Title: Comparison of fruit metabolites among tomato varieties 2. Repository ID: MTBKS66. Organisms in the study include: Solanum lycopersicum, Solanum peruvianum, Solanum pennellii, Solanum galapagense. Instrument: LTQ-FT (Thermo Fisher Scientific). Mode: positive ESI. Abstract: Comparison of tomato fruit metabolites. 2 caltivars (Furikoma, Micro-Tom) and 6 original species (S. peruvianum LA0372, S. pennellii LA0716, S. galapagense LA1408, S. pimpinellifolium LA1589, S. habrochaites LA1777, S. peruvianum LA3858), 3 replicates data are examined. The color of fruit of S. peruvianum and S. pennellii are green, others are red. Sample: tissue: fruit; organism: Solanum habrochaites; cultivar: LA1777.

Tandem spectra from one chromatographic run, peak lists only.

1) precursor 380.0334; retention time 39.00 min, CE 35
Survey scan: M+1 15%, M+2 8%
311.930	999

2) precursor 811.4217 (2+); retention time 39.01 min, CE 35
308.207	25
309.261	18
439.145	23
456.126	17
533.453	16
555.231	16
627.434	16
665.880	69
666.573	127
671.611	16
680.237	492
680.952	152
691.446	17
714.232	24
722.264	22
722.998	139
727.788	46
728.425	42
736.781	999
737.485	347
788.541	230
789.569	22
793.596	138
794.483	26
802.081	60
994.371	26
995.473	44
1065.397	47
1066.452	86
1067.489	15
1164.471	85
1165.528	212
1166.512	49
1221.583	36
1222.512	105
1223.702	22

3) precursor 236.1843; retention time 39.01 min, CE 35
86.111	999
87.151	616

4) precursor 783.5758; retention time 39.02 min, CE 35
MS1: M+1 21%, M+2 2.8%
233.148	47
311.061	112
383.217	132
396.885	35
455.248	45
466.744	35
502.269	999
503.387	839
504.515	59
520.357	121
521.404	492
522.373	21
523.115	26
600.361	61
668.990	166
671.415	54
747.139	184
755.190	66

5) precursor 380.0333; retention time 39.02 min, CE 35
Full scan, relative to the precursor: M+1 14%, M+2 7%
311.979	999

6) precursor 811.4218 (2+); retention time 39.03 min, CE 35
308.312	31
439.252	12
509.185	11
538.190	12
666.203	119
666.976	33
671.496	14
680.256	410
680.996	137
682.187	14
714.197	11
722.859	90
723.727	24
727.890	18
728.578	41
736.919	999
737.979	39
788.523	196
793.602	136
794.449	32
802.017	29
994.396	13
995.438	35
1065.407	27
1066.505	48
1067.582	17
1164.442	48
1165.526	139
1166.510	40
1221.737	39
1222.610	59
1223.553	32

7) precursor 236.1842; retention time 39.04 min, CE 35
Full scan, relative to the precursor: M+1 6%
86.083	999
87.162	578
166.115	11

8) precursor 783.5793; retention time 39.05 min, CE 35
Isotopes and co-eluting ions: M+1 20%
318.105	120
414.816	102
441.249	48
443.489	177
491.384	226
502.399	861
503.368	999
509.119	48
520.269	689
521.323	613
558.774	85
598.746	179
600.418	49
603.261	186
607.459	96
621.606	235
639.399	75
698.226	166
726.523	109
737.014	82
739.200	211
749.804	307
765.280	501

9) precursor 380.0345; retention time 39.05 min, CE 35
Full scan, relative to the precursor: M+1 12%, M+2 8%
311.918	999

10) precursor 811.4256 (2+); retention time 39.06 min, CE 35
308.203	22
421.302	15
439.190	14
440.139	12
456.231	15
538.219	14
609.443	12
666.345	198
667.299	22
680.435	656
681.446	29
682.653	19
714.698	13
722.936	158
728.075	71
736.792	999
737.463	339
781.399	13
788.503	216
789.654	13
793.168	71
794.026	83
802.276	35
994.379	26
995.371	39
1065.550	50
1066.531	94
1067.497	13
1137.668	15
1164.491	85
1165.443	204
1166.544	65
1221.615	31
1222.643	67
1223.615	28
1359.634	14

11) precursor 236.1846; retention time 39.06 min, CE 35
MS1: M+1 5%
86.078	999
87.095	575

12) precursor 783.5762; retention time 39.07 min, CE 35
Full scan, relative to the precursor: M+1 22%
331.393	43
371.331	78
447.403	44
500.276	57
502.342	999
503.539	144
520.371	239
521.415	479
522.612	21
599.647	60
600.353	40
607.478	35
628.235	32
737.727	50
760.087	115
765.820	77

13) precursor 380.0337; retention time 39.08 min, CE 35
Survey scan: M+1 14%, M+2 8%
311.926	999

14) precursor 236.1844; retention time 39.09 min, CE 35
86.097	999
87.071	589
166.137	11

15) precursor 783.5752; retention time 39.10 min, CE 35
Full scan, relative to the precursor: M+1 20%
500.531	121
502.365	999
503.330	417
504.581	100
520.184	254
521.464	367
551.271	29
568.285	29
599.772	42
600.745	35
642.466	29
724.908	49
751.558	85

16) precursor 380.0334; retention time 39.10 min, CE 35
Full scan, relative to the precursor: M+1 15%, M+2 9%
311.978	999

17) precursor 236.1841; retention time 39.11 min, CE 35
86.084	999
87.089	568
166.170	10

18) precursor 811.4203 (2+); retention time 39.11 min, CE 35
308.280	18
421.296	17
439.239	21
456.275	16
457.236	15
657.351	14
665.673	21
666.429	179
680.269	524
680.876	131
681.513	30
691.470	15
722.423	23
723.045	156
724.067	21
728.072	42
736.584	394
737.192	999
788.471	295
793.705	100
794.624	33
802.256	41
994.622	21
995.468	31
996.439	15
1065.406	28
1066.470	64
1067.536	20
1137.612	20
1164.484	89
1165.485	199
1166.591	48
1221.487	39
1222.545	80
1223.657	23
1224.937	14

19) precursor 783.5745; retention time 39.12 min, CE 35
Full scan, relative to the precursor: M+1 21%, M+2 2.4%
308.193	58
369.354	30
455.112	89
502.344	999
503.199	888
505.192	188
518.328	95
520.261	232
521.286	420
527.211	36
598.489	265
599.531	171
600.475	218
615.552	184
651.590	84
701.885	48
708.905	83
730.128	23

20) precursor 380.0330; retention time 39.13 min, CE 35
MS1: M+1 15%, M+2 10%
310.086	13
311.894	999

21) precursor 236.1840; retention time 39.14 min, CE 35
86.044	999
87.078	550

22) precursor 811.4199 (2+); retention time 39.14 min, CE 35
308.252	18
309.317	14
456.375	22
538.246	14
665.711	19
666.519	121
671.835	14
680.398	575
681.431	49
722.952	159
723.871	19
728.054	51
728.995	12
736.419	248
737.055	999
737.967	32
780.296	22
788.310	180
789.053	97
793.535	81
794.461	29
801.861	26
994.407	33
995.531	45
996.499	13
1038.554	13
1065.398	43
1066.492	69
1067.495	19
1164.544	93
1165.535	189
1166.552	54
1221.463	32
1222.550	72
1223.629	19
1359.586	18

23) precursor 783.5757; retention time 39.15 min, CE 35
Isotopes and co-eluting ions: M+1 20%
502.192	397
503.448	999
520.873	348
521.500	462
600.158	127
628.644	111
647.706	109
671.296	284
685.273	132
724.287	45
729.530	66
741.041	179

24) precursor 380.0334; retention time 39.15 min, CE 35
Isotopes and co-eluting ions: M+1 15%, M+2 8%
311.913	999

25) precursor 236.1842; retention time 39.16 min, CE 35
86.081	999
87.119	544

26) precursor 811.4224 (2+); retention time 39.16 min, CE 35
308.207	19
421.231	17
456.244	23
538.216	18
555.240	13
609.313	18
666.229	140
667.113	24
671.158	15
671.937	13
680.230	517
680.970	177
722.806	121
723.607	82
728.175	74
728.954	16
736.794	999
737.443	304
780.366	19
788.367	187
789.188	61
793.238	61
793.960	67
802.152	58
994.387	22
995.439	33
1065.365	40
1066.369	86
1067.358	28
1164.500	78
1165.506	226
1166.471	61
1221.450	28
1222.495	90
1223.525	20
1359.466	22

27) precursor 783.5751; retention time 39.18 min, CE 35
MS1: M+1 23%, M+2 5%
305.286	315
395.440	293
489.407	357
502.392	999
503.450	417
520.194	46
521.347	407
559.112	46
573.381	115
599.612	252
600.626	77
621.047	172
654.441	260
676.521	117
697.374	253
711.338	30
724.620	57
745.453	121
759.701	58

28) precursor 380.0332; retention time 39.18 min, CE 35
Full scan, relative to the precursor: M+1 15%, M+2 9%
311.943	999

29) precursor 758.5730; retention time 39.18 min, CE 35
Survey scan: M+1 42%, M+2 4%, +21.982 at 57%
306.380	69
325.665	36
341.041	101
365.952	42
408.365	88
443.425	33
450.050	59
455.694	98
467.357	198
478.536	568
496.460	126
500.691	49
502.278	999
503.137	61
533.319	207
549.498	46
560.532	61
573.674	420
578.753	95
588.398	44
618.880	116
621.931	86
646.453	16
656.475	123
733.417	59
740.350	88

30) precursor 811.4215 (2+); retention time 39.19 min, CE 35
308.188	36
421.279	20
439.246	19
456.207	15
538.098	24
626.313	17
665.722	38
666.408	128
667.391	15
671.105	17
680.409	725
681.626	28
722.982	172
727.798	47
728.441	23
736.760	999
737.539	364
780.327	20
788.483	210
789.530	22
793.465	73
794.142	45
802.053	60
994.491	30
995.495	34
996.564	15
1065.405	34
1066.438	78
1067.436	24
1164.453	83
1165.528	189
1166.552	59
1167.426	19
1221.568	34
1222.553	99
1223.665	29

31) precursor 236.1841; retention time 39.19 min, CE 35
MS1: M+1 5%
86.127	999
87.122	488

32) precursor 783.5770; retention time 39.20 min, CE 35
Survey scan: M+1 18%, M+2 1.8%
278.132	68
310.220	44
500.365	122
502.467	999
503.399	190
504.758	26
520.285	684
521.253	607
531.145	57
558.630	83
611.488	31
619.738	84
642.601	154
655.569	28
753.633	118
766.183	239

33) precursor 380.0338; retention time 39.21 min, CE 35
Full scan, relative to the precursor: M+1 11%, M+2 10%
311.953	999

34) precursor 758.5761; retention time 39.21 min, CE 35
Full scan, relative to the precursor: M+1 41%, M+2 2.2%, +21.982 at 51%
248.864	44
281.291	147
422.006	139
450.301	40
456.304	160
467.177	448
478.276	999
479.669	100
496.184	351
501.289	86
502.457	329
503.172	63
520.251	40
532.438	72
533.361	659
539.412	39
553.659	177
573.221	222
573.826	86
575.174	46
580.479	155
596.297	163
616.090	60
616.820	208
617.733	92
618.460	45
624.204	109
641.795	239
647.400	112
692.544	83
696.414	121
697.359	218
712.218	44
716.437	136
721.936	58
738.424	42

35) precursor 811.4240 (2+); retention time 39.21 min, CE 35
308.274	20
439.225	15
456.275	17
538.306	19
657.784	14
666.377	110
671.628	23
680.297	422
681.070	95
722.975	128
727.722	26
728.617	46
736.931	999
737.965	30
780.487	14
781.381	10
788.463	232
789.511	14
793.616	83
794.359	15
802.111	24
994.492	21
995.419	25
1065.488	32
1066.490	59
1067.486	21
1164.570	73
1165.583	111
1166.530	49
1221.528	22
1222.531	70
1223.655	18
1359.577	13

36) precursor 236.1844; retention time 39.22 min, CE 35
86.099	999
87.115	595

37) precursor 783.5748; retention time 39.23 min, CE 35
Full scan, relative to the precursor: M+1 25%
337.382	50
348.209	77
383.429	45
410.412	113
502.309	999
503.478	671
519.354	106
520.848	302
600.288	90
621.700	28
635.259	69
642.612	62
671.145	89
685.459	50
705.585	204
719.332	58
765.539	134

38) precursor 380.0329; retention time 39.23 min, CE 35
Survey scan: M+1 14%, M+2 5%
311.978	999

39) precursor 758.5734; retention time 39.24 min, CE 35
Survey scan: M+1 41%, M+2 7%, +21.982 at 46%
281.243	71
308.905	115
422.201	60
467.250	147
488.971	82
496.154	837
496.868	51
502.325	999
514.426	169
520.372	133
522.593	259
533.274	757
535.309	303
537.283	45
573.499	972
575.726	228
594.120	77
597.206	35
615.581	78
617.240	102
618.601	477
631.122	77
658.370	424
674.267	74
697.559	62
723.732	97
726.574	79
733.410	213
740.076	378
741.567	130

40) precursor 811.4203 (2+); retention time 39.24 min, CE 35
308.199	16
439.164	13
538.350	13
666.272	125
667.039	30
671.614	17
680.238	370
681.018	119
722.951	131
723.886	11
728.095	63
736.928	999
737.967	34
764.878	11
788.489	174
789.383	17
793.651	61
794.350	22
801.826	19
802.435	15
994.452	22
995.414	30
996.406	11
1065.445	32
1066.480	68
1067.513	19
1164.537	73
1165.551	145
1166.435	50
1167.189	11
1221.510	29
1222.517	57
1223.526	21
1359.580	10
